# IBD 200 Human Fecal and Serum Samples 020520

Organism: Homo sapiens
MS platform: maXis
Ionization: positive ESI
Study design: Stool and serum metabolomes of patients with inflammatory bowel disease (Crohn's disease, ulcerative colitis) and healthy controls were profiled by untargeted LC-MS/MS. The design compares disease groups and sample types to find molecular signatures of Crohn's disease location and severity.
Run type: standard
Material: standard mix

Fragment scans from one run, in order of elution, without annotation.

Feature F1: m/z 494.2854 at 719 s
116.0571 ... 32.5 | 118.9696 ... 36.5 | 123.0400 ... 100.0 | 158.9594 ... 40.0 | 162.9994 ... 38.0 | 197.0770 ... 50.0 | 209.0871 ... 38.0 | 226.9549 ... 33.0 | 235.0832 ... 30.0 | 249.1068 ... 29.5 | 251.1260 ... 36.5 | 277.1341 ... 31.0 | 295.1521 ... 37.5 | 311.1499 ... 28.5 | 407.2121 ... 30.0 | 433.2592 ... 40.0 | 437.1698 ... 37.0 | 437.2354 ... 41.5 | 455.2525 ... 32.5 | 491.2285 ... 38.5 | 491.2809 ... 49.0 | 492.2851 ... 71.5

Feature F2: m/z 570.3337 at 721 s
90.9750 ... 34.8 | 158.9631 ... 21.0 | 226.9511 ... 13.1 | 251.0915 ... 16.1 | 267.1118 ... 14.6 | 275.0876 ... 12.9 | 293.1084 ... 14.0 | 307.1423 ... 17.2 | 353.0490 ... 15.0 | 353.1593 ... 13.1 | 367.1414 ... 14.4 | 538.2985 ... 13.5 | 566.6104 ... 56.2 | 567.2568 ... 28.5 | 567.2988 ... 41.8 | 567.6133 ... 100.0 | 568.3019 ... 18.2

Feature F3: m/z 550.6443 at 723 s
64.9735 ... 20.3 | 90.9747 ... 24.8 | 107.9666 ... 32.7 | 158.9625 ... 59.2 | 181.0876 ... 19.6 | 195.1023 ... 19.6 | 221.1196 ... 31.7 | 237.1029 ... 22.2 | 298.3450 ... 28.8 | 307.1577 ... 20.9 | 419.2430 ... 19.0 | 481.2545 ... 100.0 | 516.2644 ... 19.0 | 517.2817 ... 19.3 | 547.3519 ... 23.5

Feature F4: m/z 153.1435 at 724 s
69.0695 ... 15.5 | 96.0798 ... 76.5 | 97.0796 ... 18.2 | 98.0832 ... 41.4 | 108.0749 ... 24.7 | 109.0780 ... 22.9 | 111.0915 ... 100.0 | 116.0567 ... 18.9 | 123.0927 ... 26.4 | 125.1049 ... 56.3 | 137.1055 ... 20.9

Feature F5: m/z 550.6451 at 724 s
80.9474 ... 48.6 | 82.9443 ... 51.4 | 158.9650 ... 87.7 | 190.9211 ... 42.5 | 209.0779 ... 43.8 | 226.9524 ... 52.7 | 269.1391 ... 55.5 | 277.0644 ... 49.3 | 298.3456 ... 71.2 | 367.9116 ... 43.8 | 481.2529 ... 100.0 | 516.7940 ... 54.1 | 548.5204 ... 51.4 | 548.6095 ... 47.9

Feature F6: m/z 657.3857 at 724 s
196.8641 ... 18.7 | 216.9238 ... 28.4 | 226.9516 ... 100.0 | 323.1470 ... 16.8 | 437.2127 ... 16.5 | 478.2430 ... 16.5 | 654.8450 ... 24.2 | 655.3499 ... 50.7

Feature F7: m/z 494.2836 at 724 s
226.9524 ... 96.6 | 237.1111 ... 53.4 | 349.1671 ... 50.0 | 405.2179 ... 50.9 | 420.0792 ... 72.4 | 433.2754 ... 60.3 | 436.1235 ... 51.7 | 437.2386 ... 89.7 | 491.2499 ... 59.5 | 492.2790 ... 100.0 | 492.3357 ... 67.2

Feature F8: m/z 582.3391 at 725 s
147.0021 ... 60.5 | 216.9216 ... 97.5 | 221.1095 ... 66.4 | 226.9455 ... 100.0 | 290.0712 ... 52.1 | 378.9027 ... 61.4 | 511.2615 ... 63.0 | 525.2788 ... 65.6 | 579.3057 ... 50.4 | 580.1512 ... 50.4 | 580.2134 ... 70.6

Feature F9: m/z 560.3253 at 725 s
158.9641 ... 46.5 | 200.9524 ... 39.9 | 206.8906 ... 23.5 | 216.9220 ... 100.0 | 218.9161 ... 45.3 | 226.9509 ... 61.7 | 354.8942 ... 25.9 | 504.9986 ... 24.7 | 523.1077 ... 25.5 | 523.2631 ... 30.0 | 545.1463 ... 27.2 | 557.3008 ... 56.8 | 557.4294 ... 25.9 | 558.3069 ... 44.0

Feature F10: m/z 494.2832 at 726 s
158.9607 ... 59.9 | 226.9508 ... 100.0 | 231.0941 ... 52.4 | 288.9160 ... 51.7 | 295.1501 ... 42.2 | 365.1520 ... 39.5 | 381.8040 ... 40.8 | 492.2241 ... 40.8 | 492.4688 ... 46.2

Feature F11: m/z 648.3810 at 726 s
158.9631 ... 30.6 | 188.1036 ... 42.2 | 216.9194 ... 68.4 | 218.9174 ... 30.1 | 226.9500 ... 100.0 | 250.9481 ... 33.5 | 306.9016 ... 36.9 | 310.1610 ... 28.6 | 318.9052 ... 45.6 | 352.8922 ... 34.5 | 355.8518 ... 34.5 | 582.3103 ... 50.5 | 645.6895 ... 53.4 | 646.0157 ... 28.2

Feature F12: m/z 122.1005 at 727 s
77.0389 ... 25.5 | 78.0311 ... 8.7 | 79.0540 ... 49.4 | 80.0506 ... 11.3 | 91.0442 ... 6.6 | 92.0489 ... 18.8 | 93.0675 ... 4.9 | 94.0676 ... 5.8 | 105.0434 ... 11.2 | 106.0643 ... 100.0 | 107.0716 ... 42.3 | 110.0615 ... 7.2 | 120.0799 ... 56.6

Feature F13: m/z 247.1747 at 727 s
66.0337 ... 3.7 | 83.0600 ... 8.6 | 107.0591 ... 11.9 | 124.0856 ... 100.0 | 125.0896 ... 10.4 | 148.0854 ... 23.3 | 165.1110 ... 2.1 | 166.1100 ... 1.0 | 189.1105 ... 1.6

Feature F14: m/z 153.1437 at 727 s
69.0693 ... 15.3 | 80.0488 ... 8.4 | 83.0583 ... 6.5 | 84.0674 ... 7.7 | 96.0795 ... 94.7 | 97.0806 ... 36.5 | 98.0821 ... 53.6 | 107.0742 ... 12.6 | 108.0747 ... 18.4 | 109.0745 ... 14.6 | 111.0903 ... 100.0 | 112.0956 ... 23.6 | 116.0589 ... 12.0 | 123.0930 ... 10.2 | 124.0758 ... 7.8 | 124.0969 ... 11.5 | 125.1057 ... 47.2 | 126.1102 ... 7.7 | 137.1052 ... 24.3

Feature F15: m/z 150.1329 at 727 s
77.0377 ... 4.9 | 79.0535 ... 15.1 | 80.0493 ... 4.5 | 83.0579 ... 4.5 | 91.0537 ... 6.1 | 92.0484 ... 17.0 | 94.0644 ... 5.4 | 96.0809 ... 24.5 | 97.0745 ... 4.9 | 98.0845 ... 15.6 | 106.0645 ... 55.9 | 107.0719 ... 100.0 | 108.0762 ... 8.9 | 111.0901 ... 16.8 | 116.0596 ... 3.6 | 120.0789 ... 13.0 | 122.0957 ... 14.8 | 123.0900 ... 8.6 | 125.1063 ... 25.4 | 134.0935 ... 8.4 | 135.0996 ... 9.8 | 137.1063 ... 4.6

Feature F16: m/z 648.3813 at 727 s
133.0827 ... 9.1 | 200.9482 ... 13.9 | 226.9478 ... 54.6 | 362.9277 ... 12.4 | 379.9119 ... 13.9 | 430.9084 ... 9.0 | 479.2628 ... 9.7 | 566.9641 ... 9.1 | 582.3105 ... 12.1 | 601.3315 ... 11.7 | 601.6624 ... 9.3 | 602.3265 ... 10.1 | 618.8290 ... 11.1 | 625.3264 ... 18.1 | 625.6577 ... 14.1 | 630.6799 ... 15.2 | 631.0181 ... 17.8 | 645.3508 ... 99.0 | 645.6866 ... 100.0 | 645.8395 ... 9.1 | 646.0226 ... 61.9 | 646.3558 ... 28.0

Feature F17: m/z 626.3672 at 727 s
90.9767 ... 12.2 | 158.9616 ... 10.1 | 216.9212 ... 21.5 | 218.9176 ... 11.5 | 226.9503 ... 84.1 | 288.9155 ... 13.9 | 352.8928 ... 40.0 | 362.9244 ... 11.1 | 420.8851 ... 30.3 | 556.8599 ... 8.8 | 600.6570 ... 10.9 | 601.3312 ... 21.8 | 601.6572 ... 44.1 | 601.9937 ... 23.9 | 606.8274 ... 11.8 | 607.0643 ... 8.6 | 608.9844 ... 11.2 | 610.8248 ... 8.8 | 622.0243 ... 8.8 | 623.0210 ... 100.0 | 624.0239 ... 28.4 | 624.6736 ... 13.8

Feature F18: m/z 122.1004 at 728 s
53.0407 ... 2.8 | 62.9297 ... 4.6 | 64.9272 ... 2.2 | 65.0380 ... 2.0 | 77.0380 ... 32.0 | 78.0306 ... 2.3 | 79.0537 ... 54.0 | 80.0493 ... 6.4 | 81.0337 ... 2.4 | 81.0710 ... 3.0 | 91.0405 ... 4.0 | 92.0487 ... 18.1 | 93.0569 ... 5.0 | 93.0685 ... 4.2 | 94.0636 ... 7.5 | 95.0481 ... 4.6 | 105.0471 ... 6.2 | 106.0644 ... 100.0 | 107.0716 ... 38.1 | 108.0740 ... 4.3 | 119.0695 ... 2.5 | 120.0802 ... 45.7

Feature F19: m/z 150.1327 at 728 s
69.0705 ... 3.1 | 79.0546 ... 5.9 | 80.0498 ... 3.4 | 92.0498 ... 5.7 | 93.0570 ... 6.1 | 94.0646 ... 4.6 | 96.0811 ... 24.2 | 97.0753 ... 7.6 | 98.0828 ... 18.8 | 106.0644 ... 38.5 | 107.0722 ... 100.0 | 108.0755 ... 8.4 | 111.0908 ... 20.6 | 112.0993 ... 2.9 | 117.0558 ... 3.9 | 120.0803 ... 13.4 | 122.0956 ... 19.4 | 123.0908 ... 3.5 | 125.1075 ... 14.9 | 134.0964 ... 13.1 | 135.1031 ... 14.4 | 137.1062 ... 8.0

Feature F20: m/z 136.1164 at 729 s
64.9280 ... 14.5 | 77.0388 ... 15.5 | 79.0541 ... 13.3 | 80.0485 ... 7.1 | 91.0526 ... 14.5 | 93.0565 ... 20.7 | 94.0645 ... 6.7 | 95.0480 ... 6.6 | 105.0439 ... 9.0 | 105.0579 ... 7.3 | 106.0649 ... 37.8 | 107.0648 ... 5.5 | 108.0793 ... 6.8 | 109.0828 ... 5.6 | 119.0759 ... 6.4 | 120.0807 ... 82.3 | 121.0876 ... 100.0 | 122.0909 ... 12.7 | 134.0930 ... 12.0

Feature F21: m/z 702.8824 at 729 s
89.0592 ... 2.4 | 90.9755 ... 7.3 | 158.9632 ... 16.2 | 177.1139 ... 1.3 | 216.9217 ... 1.1 | 226.9498 ... 100.0 | 227.9512 ... 4.6 | 228.9545 ... 1.2 | 288.9200 ... 2.1 | 292.9200 ... 2.0 | 294.9368 ... 6.1 | 362.9228 ... 28.2 | 430.9134 ... 9.3 | 560.8048 ... 1.3 | 633.0977 ... 1.2 | 660.3649 ... 1.3 | 666.1139 ... 1.2 | 670.3732 ... 1.2 | 687.3708 ... 1.2 | 699.1359 ... 1.1 | 699.3726 ... 1.3 | 699.6403 ... 1.3

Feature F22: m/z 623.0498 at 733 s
289.9427 ... 6.6 | 331.9547 ... 9.0 | 373.9642 ... 9.6 | 393.9732 ... 27.6 | 395.9670 ... 5.1 | 411.9753 ... 7.1 | 413.9758 ... 14.2 | 415.9723 ... 13.0 | 455.9916 ... 16.1 | 457.9911 ... 5.7 | 475.9917 ... 17.5 | 477.9858 ... 31.9 | 478.9914 ... 10.4 | 540.0073 ... 100.0 | 541.0090 ... 12.1 | 558.0162 ... 31.4 | 559.0240 ... 5.1

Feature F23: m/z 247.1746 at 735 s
84.9610 ... 23.6 | 107.0615 ... 7.7 | 124.0871 ... 100.0 | 138.9996 ... 6.0 | 143.8600 ... 5.4 | 148.0891 ... 15.2 | 149.0867 ... 10.4 | 156.8897 ... 11.2 | 165.1137 ... 5.5 | 172.8638 ... 10.2 | 179.8781 ... 7.1 | 190.8749 ... 6.1 | 215.9080 ... 6.0

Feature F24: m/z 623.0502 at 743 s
289.9445 ... 4.5 | 331.9548 ... 5.9 | 351.9588 ... 8.5 | 373.9641 ... 5.5 | 393.9713 ... 16.6 | 395.9673 ... 4.5 | 413.9772 ... 10.0 | 415.9753 ... 14.3 | 455.9875 ... 17.6 | 457.9838 ... 4.6 | 475.9952 ... 16.2 | 477.9893 ... 35.6 | 540.0067 ... 100.0 | 541.0080 ... 11.5 | 558.0171 ... 28.1

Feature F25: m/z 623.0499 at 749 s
289.9463 ... 6.2 | 290.9281 ... 5.3 | 291.9367 ... 5.0 | 331.9532 ... 8.1 | 351.9597 ... 6.6 | 393.9735 ... 18.8 | 413.9763 ... 10.2 | 415.9751 ... 8.4 | 455.9885 ... 16.7 | 457.9874 ... 5.2 | 475.9955 ... 19.3 | 477.9889 ... 36.2 | 540.0064 ... 100.0 | 541.0099 ... 9.8 | 558.0179 ... 32.5
